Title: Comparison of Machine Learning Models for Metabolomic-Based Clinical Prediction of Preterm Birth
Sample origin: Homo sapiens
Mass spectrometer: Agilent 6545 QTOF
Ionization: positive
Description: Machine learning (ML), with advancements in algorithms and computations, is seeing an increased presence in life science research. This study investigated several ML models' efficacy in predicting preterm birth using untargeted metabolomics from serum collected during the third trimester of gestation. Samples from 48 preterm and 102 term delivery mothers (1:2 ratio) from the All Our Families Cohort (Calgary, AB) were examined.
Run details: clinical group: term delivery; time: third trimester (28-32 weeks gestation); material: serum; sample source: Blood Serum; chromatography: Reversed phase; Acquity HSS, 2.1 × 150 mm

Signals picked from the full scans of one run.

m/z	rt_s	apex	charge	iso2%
167.068	230	7.5e2	-	-
184.071	230	7.2e2	-	-
243.119	231	4.4e3	-	-
243.083	231	3.4e3	1	-
290.158	231	2.4e3	1	-
231.060	231	7.4e2	-	-
294.132	231	3.0e3	-	-
505.300	231	1.7e3	-	-
122.054	231	1.2e3	-	-
291.131	231	9.4e2	-	-
174.149	231	1.8e3	-	-
111.080	231	1.7e3	-	-
247.143	231	1.5e3	1	-
97.065	231	1.3e3	-	-
269.131	231	8.1e2	-	-
193.084	232	3.7e3	-	-
483.256	232	2.6e3	1	-
270.130	232	2.3e3	-	-
556.308	232	1.7e3	-	-
185.114	232	4.3e3	1	-
285.129	232	2.9e3	1	-
298.126	232	7.9e2	-	-
215.089	233	3.7e3	-	-
575.302	233	1.4e3	-	-
524.283	233	1.2e3	1	-
203.044	233	1.2e3	-	-
225.073	233	3.1e3	-	-
307.128	233	3.0e3	-	-
257.135	233	2.0e3	-	-
134.546	233	9.7e2	-	-
196.094	234	3.7e3	-	-
138.091	234	3.5e3	1	-
256.024	234	1.4e3	-	-
236.115	234	1.0e3	-	-
289.151	234	7.8e2	-	-
171.065	234	3.0e3	-	-
215.028	234	9.0e2	-	-
446.225	234	1.4e3	1	-
310.127	234	7.6e2	-	-
233.126	235	2.4e3	-	-
330.177	235	1.7e3	1	-
191.043	235	1.3e3	-	-
104.536	235	7.4e2	-	-
359.166	235	5.7e3	1	-
404.214	235	4.0e3	1	-
529.293	235	1.7e3	1	-
258.206	235	1.2e3	-	-
240.158	235	1.0e3	-	-
144.102	235	4.8e3	1	-
179.127	235	3.0e3	1	-
804.433	235	1.3e3	1	-
125.107	236	2.3e3	-	-
88.039	236	1.6e3	-	-
521.295	236	1.2e3	1	-
374.203	236	5.6e3	1	-
490.251	236	4.8e3	1	7
289.124	236	2.9e3	-	-
283.114	236	2.7e3	-	-
225.159	236	2.5e3	1	-
295.132	236	1.9e3	-	-
208.094	236	1.7e3	-	-
147.041	236	3.3e3	-	-
224.090	236	3.2e3	-	-
194.117	236	1.3e3	-	-
265.153	236	9.0e2	-	-
148.562	236	8.3e2	-	-
172.097	236	8.2e2	-	-
123.080	237	6.3e3	-	-
195.063	237	5.3e3	1	-
247.078	237	2.8e3	-	-
191.029	237	1.6e3	-	-
142.122	237	7.5e2	-	-
344.226	237	1.5e3	-	-
256.118	237	1.3e3	-	-
160.133	237	1.3e3	-	-
176.068	237	1.1e3	-	-
255.169	237	1.1e3	-	-
141.034	237	7.6e2	-	-
77.038	237	7.5e2	-	-
192.063	237	5.0e3	-	-
101.020	237	4.8e3	-	-
206.012	237	2.1e3	-	-
80.507	237	1.6e3	-	-
105.033	238	3.2e3	1	-
204.159	238	2.0e3	-	-
320.124	238	1.0e3	-	-
121.534	238	7.8e2	-	-
211.057	238	2.6e3	-	-
163.038	238	2.3e3	-	-
170.081	238	1.5e3	-	-
124.076	238	1.5e3	-	-
229.141	238	7.5e2	-	-
291.167	238	4.9e3	1	-
499.250	238	1.1e3	-	-
203.028	239	1.3e3	-	-
218.138	239	1.0e3	-	-
183.101	239	5.8e3	1	-
589.319	239	3.7e3	1	-
188.069	239	1.3e3	-	-
631.329	239	1.0e3	-	-
543.277	239	1.9e3	1	-
686.371	239	1.7e3	-	-
360.195	239	1.1e3	-	-
165.091	239	7.5e2	-	-
189.013	240	6.1e3	1	-
764.429	240	2.7e3	-	-
127.038	240	1.0e3	-	-
707.382	240	7.5e2	-	-
257.099	240	4.8e3	1	-
559.308	240	2.9e3	1	-
151.073	240	1.7e3	-	-
265.104	240	1.3e3	-	-
147.030	240	1.3e3	-	-
501.266	240	1.1e3	-	-
182.995	240	1.0e3	-	-
167.031	240	9.8e2	-	-
112.515	240	9.0e2	-	-
175.034	240	4.8e3	1	-
199.057	240	3.7e3	1	-
915.502	240	2.0e3	1	13
729.385	240	1.4e3	1	-
305.147	241	1.5e3	-	-
263.051	241	9.9e2	-	-
158.117	241	8.8e2	-	-
603.332	241	8.6e2	-	-
386.203	241	1.5e3	-	-
307.161	241	9.7e2	-	-
290.159	241	4.4e3	-	-
363.161	241	1.7e3	1	-
198.110	241	8.1e2	-	-
570.324	241	7.6e2	-	-
181.102	241	7.6e2	-	-
728.382	242	4.7e3	-	-
253.104	242	3.8e3	1	-
667.377	242	2.0e3	-	-
504.266	242	1.5e3	-	-
700.387	242	4.1e3	1	8
594.324	242	2.1e3	-	-
97.065	242	1.3e3	-	-
388.182	242	1.2e3	-	-
196.058	243	3.1e3	-	-
251.088	243	1.3e3	-	-
541.298	243	5.9e3	-	-
366.110	243	4.6e3	1	-
213.073	243	4.1e3	1	-
183.033	243	9.3e2	-	-
160.042	243	9.3e2	-	-
303.140	243	8.2e2	-	-
308.688	243	7.6e2	-	-
174.112	243	2.1e3	-	-
189.050	243	2.1e3	-	-
463.289	243	1.0e3	-	-
218.076	243	8.0e2	-	-
524.282	244	2.4e3	1	12
542.300	244	1.8e3	-	-
293.185	244	2.4e3	1	-
155.106	244	1.3e3	-	-
165.048	245	3.7e3	1	-
297.130	245	1.2e3	-	-
100.075	245	2.7e3	-	-
211.057	245	2.3e3	-	-
123.092	245	7.6e2	-	-
366.237	245	3.9e3	-	-
169.085	245	1.5e3	-	-
115.041	245	1.3e3	-	-
235.069	245	1.3e3	-	-
616.367	245	1.1e3	1	-
214.180	245	9.7e2	-	-
128.107	245	8.3e2	-	-
275.079	246	1.5e3	-	-
441.245	246	1.9e3	-	-
219.098	246	1.1e3	-	-
113.023	246	1.1e3	-	-
185.078	247	3.7e3	1	-
640.360	247	2.5e3	1	-
654.346	247	1.9e3	-	-
127.039	247	1.3e3	-	-
595.327	247	7.9e2	-	-
316.685	247	7.9e2	-	-
317.206	247	3.7e3	1	-
289.125	247	3.6e3	1	-
127.055	247	2.2e3	-	-
227.125	247	1.4e3	-	-
557.293	247	1.2e3	-	-
632.362	247	9.6e2	-	-
335.658	247	7.9e2	2	-
260.165	247	1.4e3	-	-
612.334	247	1.1e3	1	-
243.138	247	8.9e2	-	-
121.101	247	8.8e2	-	-
243.083	248	2.2e3	-	-
161.560	248	1.4e3	-	-
472.241	248	7.4e2	-	-
601.319	248	4.2e3	1	-
209.128	248	2.1e3	-	-
95.049	248	1.8e3	-	-
307.161	248	1.0e3	-	-
254.136	248	8.1e2	-	-
163.073	249	5.0e3	1	-
251.124	249	2.7e3	-	-
203.138	249	2.3e3	-	-
201.110	249	1.8e3	-	-
153.090	249	1.1e3	-	-
344.193	249	4.8e3	1	-
224.090	249	1.8e3	-	-
177.100	249	9.7e2	-	-
245.186	249	5.1e3	1	-
141.091	249	1.6e3	-	-
183.033	250	1.3e3	-	-
99.080	250	9.3e2	-	-
189.050	250	2.8e3	-	-
221.128	250	2.0e3	-	-
753.447	250	1.8e3	1	-
205.084	250	1.4e3	-	-
112.533	250	9.5e2	-	-
103.528	250	7.3e2	-	-
287.100	250	5.0e3	1	-
257.098	250	3.4e3	1	-
202.596	250	7.6e2	-	-
207.108	251	3.5e3	-	-
839.450	251	2.3e3	1	-
127.074	251	1.7e3	-	-
253.153	251	1.0e3	-	-
305.146	251	1.0e3	-	-
255.083	251	8.9e2	-	-
173.080	251	7.5e2	-	-
149.023	251	1.9e3	-	-
223.060	251	1.3e3	-	-
114.128	251	1.2e3	-	-
742.397	251	1.0e3	-	-
509.271	251	9.9e2	-	-
539.268	251	4.9e3	2	-
626.350	251	4.7e3	1	7
105.033	251	1.2e3	-	-
180.066	251	8.7e2	-	-
197.115	252	5.4e3	-	-
333.146	252	3.9e3	1	-
160.133	252	2.4e3	-	-
140.012	252	1.1e3	-	-
218.063	252	1.0e3	-	-
714.399	252	9.7e2	-	-
227.149	252	1.3e3	-	-
291.167	252	1.2e3	-	-
278.098	253	1.3e3	-	-
364.221	253	1.1e3	-	-
407.187	253	9.3e2	-	-
193.143	253	2.5e3	-	-
191.028	253	8.3e2	-	-
123.080	254	3.7e3	1	-
778.444	254	1.3e3	-	-
301.095	254	1.1e3	-	-
116.550	254	7.6e2	-	-
497.271	254	1.7e3	-	-
614.779	254	1.5e3	2	-
148.562	254	1.3e3	-	-
513.302	254	8.0e2	-	-
402.234	254	5.6e3	1	-
652.366	254	5.6e3	1	-
811.455	254	3.7e3	1	11
415.511	254	1.6e3	3	-
797.439	254	1.5e3	1	-
218.116	254	1.0e3	-	-
951.520	254	9.7e2	-	-
311.885	254	9.2e2	-	-
116.107	254	8.2e2	-	-
610.320	254	7.4e2	-	-
235.094	255	3.3e3	1	-
217.098	255	2.3e3	-	-
129.090	255	1.5e3	-	-
294.084	255	1.1e3	-	-
580.314	255	1.0e3	-	-
908.507	255	9.9e2	1	-
402.862	255	7.6e2	3	-
353.490	255	8.8e2	3	-
450.880	255	1.7e3	3	-
670.376	256	2.7e3	1	10
463.529	256	2.3e3	3	-
635.351	256	2.1e3	1	-
686.807	256	2.0e3	2	-
235.069	256	1.7e3	-	-
253.140	256	1.5e3	-	-
361.151	256	1.3e3	-	-
632.300	256	4.2e3	2	-
950.518	256	2.4e3	-	-
615.334	256	1.6e3	-	-
347.898	256	1.6e3	2	-
348.149	256	1.1e3	-	-
889.513	256	9.5e2	-	-
175.073	256	8.0e2	-	-
668.361	256	1.6e3	-	-
723.402	256	1.1e3	-	-
434.518	256	8.1e2	3	-
162.127	256	7.3e2	-	-
267.120	257	3.8e3	-	-
751.428	257	2.4e3	1	-
705.392	257	1.7e3	1	-
109.064	257	1.0e3	-	-
223.144	257	5.7e3	1	-
765.416	257	1.8e3	-	-
768.847	257	9.6e2	2	-
287.142	257	8.6e2	-	-
169.086	257	3.0e3	-	-
273.130	257	2.7e3	1	-
177.051	257	2.5e3	-	-
208.094	257	1.2e3	-	-
372.219	257	9.7e2	-	-
319.168	257	9.1e2	-	-
179.154	257	8.4e2	-	-
175.034	258	5.2e3	-	-
713.390	258	1.4e3	-	-
234.109	258	2.1e3	-	-
402.198	258	8.6e2	-	-
552.313	258	1.7e3	-	-
513.267	258	7.7e2	1	-
363.197	259	4.1e3	1	-
737.418	259	3.5e3	1	-
135.080	259	1.3e3	-	-
254.174	259	1.2e3	-	-
194.115	259	9.9e2	-	-
109.101	259	9.3e2	-	-
853.465	259	9.2e2	-	-
766.417	259	7.6e2	-	-
712.387	259	3.8e3	-	-
255.120	259	2.7e3	1	-
271.114	259	2.5e3	1	-
170.095	259	1.0e3	-	-
635.847	259	9.7e2	-	-
432.278	259	9.5e2	-	-
420.257	259	8.5e2	-	-
158.117	259	7.3e2	-	-
202.180	259	4.8e3	1	-
922.523	259	3.3e3	1	-
134.060	259	2.1e3	-	-
203.044	259	8.6e2	-	-
217.103	259	7.6e2	-	-
254.135	260	2.8e3	-	-
160.042	260	5.7e3	1	-
388.092	260	1.5e3	1	-
247.057	260	1.4e3	-	-
257.135	260	4.4e3	-	-
386.203	260	2.2e3	1	-
114.036	260	1.9e3	-	-
224.164	260	1.3e3	-	-
418.229	260	9.8e2	-	-
214.105	261	3.1e3	-	-
781.444	261	2.6e3	1	-
489.222	261	2.3e3	3	-
376.655	261	1.5e3	2	-
153.090	261	1.2e3	-	-
211.132	261	1.1e3	-	-
501.871	261	2.6e3	3	-
744.320	261	2.5e3	2	-
275.142	261	2.4e3	-	-
376.906	261	1.3e3	-	-
779.431	261	1.1e3	-	-
123.091	261	7.7e2	-	-
197.078	261	5.9e3	-	-
763.434	261	4.4e3	-	-
752.302	261	1.0e3	2	-
232.154	261	8.6e2	-	-
167.067	261	8.1e2	-	-
154.086	262	5.1e3	1	-
862.495	262	2.2e3	1	-
179.067	262	2.2e3	-	-
400.219	262	1.5e3	1	-
876.486	262	1.4e3	1	-
136.075	262	1.1e3	-	-
189.050	262	1.0e3	-	-
247.140	262	8.6e2	-	-
183.033	262	8.0e2	-	-
499.252	262	1.3e3	1	-
99.080	262	7.5e2	-	-
303.140	262	3.4e3	-	-
823.455	262	2.3e3	1	-
114.091	262	1.9e3	-	-
217.099	262	1.2e3	-	-
825.466	262	9.6e2	-	-
583.310	262	7.9e2	-	-
166.122	263	3.0e3	1	-
764.436	263	1.8e3	-	-
691.382	263	1.1e3	-	-
620.339	263	9.2e2	-	-
120.055	263	2.2e3	-	-
213.110	263	5.0e3	-	-
419.756	263	1.2e3	-	-
173.107	263	8.0e2	-	-
427.753	264	9.8e2	2	-
451.213	264	8.4e2	-	-
721.389	264	7.4e2	-	-
235.070	264	3.3e3	-	-
293.083	264	3.1e3	1	-
161.057	264	1.4e3	-	-
377.176	264	1.2e3	-	-
237.068	264	1.1e3	-	-
477.305	265	4.4e3	1	-
284.146	265	4.0e3	1	-
172.133	265	9.2e2	-	-
303.166	265	8.5e2	-	-
739.330	265	8.0e2	2	-
111.116	265	7.4e2	-	-
